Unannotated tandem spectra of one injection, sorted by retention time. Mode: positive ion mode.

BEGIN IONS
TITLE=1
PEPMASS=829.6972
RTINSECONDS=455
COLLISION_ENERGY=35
829.6954 100
827.5699 6
817.0649 6
178.2890 6
827.6932 6
817.3151 5
129.1018 5
827.3210 5
817.1908 4
816.9383 4
827.8187 3
827.4443 3
120.0803 2
816.5651 2
822.1937 2
825.1905 2
817.4387 2
213.0863 1
187.1072 1
314.1342 1
816.3154 1
171.1125 1
END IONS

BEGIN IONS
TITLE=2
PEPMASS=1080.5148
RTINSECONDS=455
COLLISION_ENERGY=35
274.0919 100
178.2907 49
292.1028 31
204.0863 28
275.0952 15
126.0546 14
186.0758 14
167.0336 11
997.4865 11
217.0817 10
1047.8405 10
197.0439 9
179.0335 9
1029.7173 9
END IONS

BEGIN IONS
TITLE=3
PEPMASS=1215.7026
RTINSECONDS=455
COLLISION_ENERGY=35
274.0918 100
178.2899 43
1178.8160 43
292.1030 35
204.0864 23
1178.5626 22
1097.5950 18
126.0545 18
1178.9443 18
186.0757 17
1178.6898 16
1121.9202 15
167.0334 14
275.0952 14
1098.6007 14
1213.0643 13
217.0816 13
1122.1780 12
197.0441 10
1179.0696 10
END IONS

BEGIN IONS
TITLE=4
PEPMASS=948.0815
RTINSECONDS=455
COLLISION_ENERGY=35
948.0802 100
933.7861 11
945.6471 11
933.5004 10
129.1018 9
945.7935 7
933.2186 7
933.6477 5
945.3596 5
941.9320 5
945.5109 4
213.0865 4
934.0803 4
314.1345 3
941.6494 3
933.3602 3
946.0763 3
946.3658 3
934.2174 3
941.7932 2
END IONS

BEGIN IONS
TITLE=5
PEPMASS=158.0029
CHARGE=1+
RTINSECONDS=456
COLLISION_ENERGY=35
78.9968 100
97.0073 91
106.9917 48
125.0022 21
60.9863 21
75.9351 13
93.9457 6
70.0649 5
74.9372 5
63.0020 4
116.9618 4
43.0177 3
END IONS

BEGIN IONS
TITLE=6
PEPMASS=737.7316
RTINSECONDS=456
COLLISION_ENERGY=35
737.7307 100
726.2803 7
735.7292 6
726.5021 6
735.8395 5
736.0629 5
735.6178 5
735.5067 4
129.1018 4
735.9524 3
726.1663 3
120.0804 3
726.8383 3
726.6143 3
735.3951 3
726.3923 3
187.1073 2
726.7264 2
726.0573 2
732.7310 2
213.0865 2
736.1728 2
END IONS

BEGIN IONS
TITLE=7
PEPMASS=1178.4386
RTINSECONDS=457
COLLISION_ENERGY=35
274.0918 100
1178.4407 41
204.0862 36
1121.9221 33
186.0760 31
292.1029 30
1122.1741 29
1097.5938 27
1142.0564 26
1122.0470 24
138.0546 24
1121.6671 23
1142.3021 22
1121.7964 20
1142.4286 19
178.2917 18
126.0545 18
1142.5542 16
217.0816 16
144.0652 15
1142.1753 15
366.1392 15
END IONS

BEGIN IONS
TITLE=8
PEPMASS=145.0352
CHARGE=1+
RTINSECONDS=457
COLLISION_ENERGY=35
122.0189 100
78.9967 65
97.0073 49
62.9288 41
60.9862 35
104.0084 21
99.0029 15
43.0177 11
75.0258 10
121.9658 8
81.0140 7
80.9924 7
93.0362 6
145.0349 5
99.0437 4
103.9553 4
72.0087 3
60.9574 3
42.0337 3
END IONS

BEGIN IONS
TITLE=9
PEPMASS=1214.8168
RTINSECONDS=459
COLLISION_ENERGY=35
274.0916 100
204.0861 39
292.1024 37
1214.8235 37
1178.8130 34
1178.4362 32
1178.5656 30
149.6118 24
1097.5935 22
186.0757 22
1178.1843 21
138.0546 20
1158.1823 19
149.6224 19
126.0546 18
149.6021 17
1178.6873 17
167.0334 17
1121.7913 16
1122.0433 16
217.0815 15
1098.6006 15
END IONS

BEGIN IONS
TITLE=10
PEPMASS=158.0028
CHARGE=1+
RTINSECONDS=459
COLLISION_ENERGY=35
78.9967 100
97.0073 86
106.9916 51
60.9862 29
125.0022 25
75.9351 15
74.9373 6
93.9457 5
70.0648 5
102.0127 5
116.9617 5
63.0020 4
75.0257 4
56.9646 4
138.0806 4
120.0233 3
43.0177 3
55.9343 3
END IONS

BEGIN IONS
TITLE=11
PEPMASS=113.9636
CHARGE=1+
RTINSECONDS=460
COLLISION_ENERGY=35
71.0289 100
80.0341 18
42.0337 14
62.0236 11
82.0135 8
40.9871 7
58.9976 7
41.0384 4
100.0241 4
44.0493 4
68.0492 4
43.0177 3
END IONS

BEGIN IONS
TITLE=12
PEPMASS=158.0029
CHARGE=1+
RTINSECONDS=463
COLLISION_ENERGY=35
78.9967 100
97.0073 91
106.9916 51
125.0021 21
60.9863 19
75.9351 17
93.9458 6
116.9617 5
70.0649 5
74.9373 4
102.0127 4
95.0853 4
75.0260 3
57.0696 3
END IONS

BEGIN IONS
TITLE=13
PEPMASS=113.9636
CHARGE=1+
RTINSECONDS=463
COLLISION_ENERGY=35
71.0289 100
80.0341 28
42.0337 14
82.0135 10
40.9871 9
58.9976 7
62.0236 6
100.0241 5
68.0492 4
44.0493 4
41.0384 4
43.0177 3
END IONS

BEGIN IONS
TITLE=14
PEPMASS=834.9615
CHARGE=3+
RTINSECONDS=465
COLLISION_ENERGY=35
149.6185 100
149.6081 89
129.1017 66
831.7453 56
120.0804 56
149.6282 55
149.5986 49
880.4584 46
965.9004 44
921.0334 44
913.8702 43
774.1418 40
828.0467 40
880.5898 38
852.1108 38
900.9514 37
903.6466 37
933.5021 37
838.8139 36
806.6838 35
825.9529 35
890.9391 34
END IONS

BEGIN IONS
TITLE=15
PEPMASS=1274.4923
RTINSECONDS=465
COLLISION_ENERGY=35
1274.4928 100
230.1137 12
129.1021 8
358.1722 7
462.2196 6
761.4039 5
226.1188 5
575.3036 4
874.4857 4
141.6087 4
141.5929 4
141.6245 3
354.1772 3
136.0755 3
469.2045 3
141.6404 3
119.0813 3
729.2876 3
1271.9178 3
1272.0646 3
1272.3495 3
1253.4856 2
END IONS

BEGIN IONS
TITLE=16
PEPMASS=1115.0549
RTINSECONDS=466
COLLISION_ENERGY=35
1115.0542 100
874.4865 39
462.2193 38
761.4033 37
148.0603 32
129.1020 28
575.3030 27
1096.9237 26
230.1136 24
1097.1752 23
1096.7977 22
1097.0499 21
120.0806 20
358.1720 19
1096.5468 17
1113.3036 16
END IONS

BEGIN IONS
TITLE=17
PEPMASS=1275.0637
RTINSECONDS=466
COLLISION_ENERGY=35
1275.0629 100
230.1133 20
129.1018 14
358.1715 12
462.2188 11
141.6244 10
141.6087 9
1253.6283 8
761.4031 8
226.1183 8
575.3024 8
141.6404 8
1268.1982 8
1268.3447 7
1272.3474 7
874.4841 7
1272.0631 7
354.1765 7
469.2036 5
136.0753 5
141.6561 5
762.4037 5
END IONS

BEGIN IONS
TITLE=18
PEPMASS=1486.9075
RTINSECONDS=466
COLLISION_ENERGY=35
1486.9014 100
230.1136 13
129.1021 9
358.1719 8
226.1186 6
165.1915 6
462.2190 6
165.2100 6
354.1769 5
469.2036 5
165.1731 5
165.2284 4
575.3028 4
761.4025 4
119.0814 4
165.1546 3
729.2859 3
598.2465 3
1484.0629 3
1484.2327 3
165.2468 3
1484.4011 3
END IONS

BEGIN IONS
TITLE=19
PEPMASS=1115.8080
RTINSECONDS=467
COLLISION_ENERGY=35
1115.8053 100
462.2185 84
761.4017 76
874.4858 69
148.0599 66
1097.0465 57
129.1017 55
575.3018 50
230.1131 50
358.1715 48
120.0803 42
875.4885 40
END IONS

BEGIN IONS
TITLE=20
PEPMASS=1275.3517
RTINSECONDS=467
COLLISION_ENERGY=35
178.2888 100
1275.3501 88
230.1131 32
1272.3435 27
358.1713 21
462.2188 21
129.1018 19
141.6403 17
1268.1981 16
761.4031 13
1183.4158 13
575.3015 12
141.6564 12
874.4818 12
1272.4902 11
136.0755 11
598.2473 11
226.1184 10
1272.1952 10
469.2029 10
1253.7699 10
762.4050 10
END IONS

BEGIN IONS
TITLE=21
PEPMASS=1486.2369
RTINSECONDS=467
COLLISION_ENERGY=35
1486.2294 100
230.1131 24
129.1018 15
462.2187 14
226.1183 13
358.1713 11
354.1764 11
165.1911 11
575.3026 10
469.2030 9
165.1726 9
165.2097 8
761.4016 8
165.1541 7
729.2852 7
1483.5497 7
1464.7433 6
1484.0624 6
1427.2056 6
1426.8727 6
874.4842 6
598.2466 6
END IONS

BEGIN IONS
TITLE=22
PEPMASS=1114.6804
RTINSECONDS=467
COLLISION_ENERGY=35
178.2911 100
1097.1744 75
462.2185 64
1096.9226 59
148.0600 52
230.1134 52
129.1016 49
575.3029 47
761.3997 47
120.0803 44
792.4760 38
874.4890 38
1097.5447 32
875.4890 30
358.1711 30
1097.0458 29
END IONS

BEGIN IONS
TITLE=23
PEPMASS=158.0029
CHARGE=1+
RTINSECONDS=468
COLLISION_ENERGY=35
97.0073 100
78.9967 96
106.9916 52
125.0022 23
75.9351 23
60.9862 21
116.9614 7
93.9456 7
63.0020 5
120.0234 5
75.0258 5
41.0385 5
74.9373 5
70.0650 5
95.0853 4
67.0540 4
55.0540 4
76.0255 4
57.0697 4
102.0128 3
43.0177 3
END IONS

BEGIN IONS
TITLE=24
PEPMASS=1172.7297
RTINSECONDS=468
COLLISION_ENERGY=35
1172.7244 100
245.0767 62
217.0818 36
462.2191 22
761.4026 20
129.1021 19
874.4843 18
376.1168 18
575.3026 16
178.2871 15
1152.0043 14
1151.8613 13
1151.7172 12
148.0603 11
1152.1490 11
1170.1516 10
END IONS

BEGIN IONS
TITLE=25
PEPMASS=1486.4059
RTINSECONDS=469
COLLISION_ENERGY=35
1486.3987 100
230.1131 19
178.2883 14
129.1018 12
358.1714 11
226.1182 9
354.1763 8
462.2186 8
165.1726 7
165.1910 7
165.2097 6
575.3020 6
469.2033 6
729.2859 6
598.2470 6
1483.9026 5
761.4023 5
165.2284 5
165.1541 5
119.0810 5
1427.2092 4
1479.3988 4
END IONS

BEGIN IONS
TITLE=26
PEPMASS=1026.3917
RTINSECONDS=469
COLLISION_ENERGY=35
1026.3899 100
245.0767 92
217.0817 43
178.2847 42
462.2198 41
874.4887 41
761.4050 38
148.0601 31
1008.2613 30
376.1171 25
129.1018 24
575.3042 22
1007.8831 22
1007.7590 20
120.0804 19
1008.0094 19
875.4911 17
178.2946 16
END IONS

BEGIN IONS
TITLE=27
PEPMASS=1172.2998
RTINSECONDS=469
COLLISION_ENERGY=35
245.0768 100
217.0818 53
462.2199 35
129.1020 30
761.4043 28
376.1176 25
874.4899 25
148.0602 24
1152.0104 24
575.3041 20
1170.7301 18
875.4937 15
1151.8672 14
1152.1555 13
334.1246 13
END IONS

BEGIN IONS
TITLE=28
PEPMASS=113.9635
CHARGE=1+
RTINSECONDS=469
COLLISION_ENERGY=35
71.0288 100
80.0341 17
42.0337 14
62.0236 11
82.0135 9
40.9871 8
58.9976 7
41.0384 5
44.0493 4
100.0240 3
END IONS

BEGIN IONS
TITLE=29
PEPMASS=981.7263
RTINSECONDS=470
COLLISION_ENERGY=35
981.7249 100
416.2140 61
979.7237 36
979.8361 35
120.0804 27
979.4998 27
178.2892 24
980.0578 23
147.0761 22
136.0753 21
248.1237 20
979.6144 19
979.9489 16
702.3419 16
979.3818 15
END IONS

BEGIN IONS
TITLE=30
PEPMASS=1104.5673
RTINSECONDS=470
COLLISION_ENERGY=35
1104.5648 100
416.2139 40
1102.0623 19
248.1237 14
147.0761 12
120.0804 12
1102.1897 12
1102.4390 12
1102.3149 9
136.0753 9
1102.5601 9
398.2027 8
417.2168 7
702.3423 7
1101.9366 7
130.0494 6
129.1019 5
END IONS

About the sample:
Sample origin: Homo sapiens
Acquired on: Thermo Orbitrap Fusion Lumos Tribrid
Material: bone marrow serum
Method: reversed-phase positive
Time: day 28 after CAR T infusion
Treatment: CD19 CAR T cell therapy
Clinical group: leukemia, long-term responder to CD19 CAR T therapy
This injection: outcome: Long-term responders
Study: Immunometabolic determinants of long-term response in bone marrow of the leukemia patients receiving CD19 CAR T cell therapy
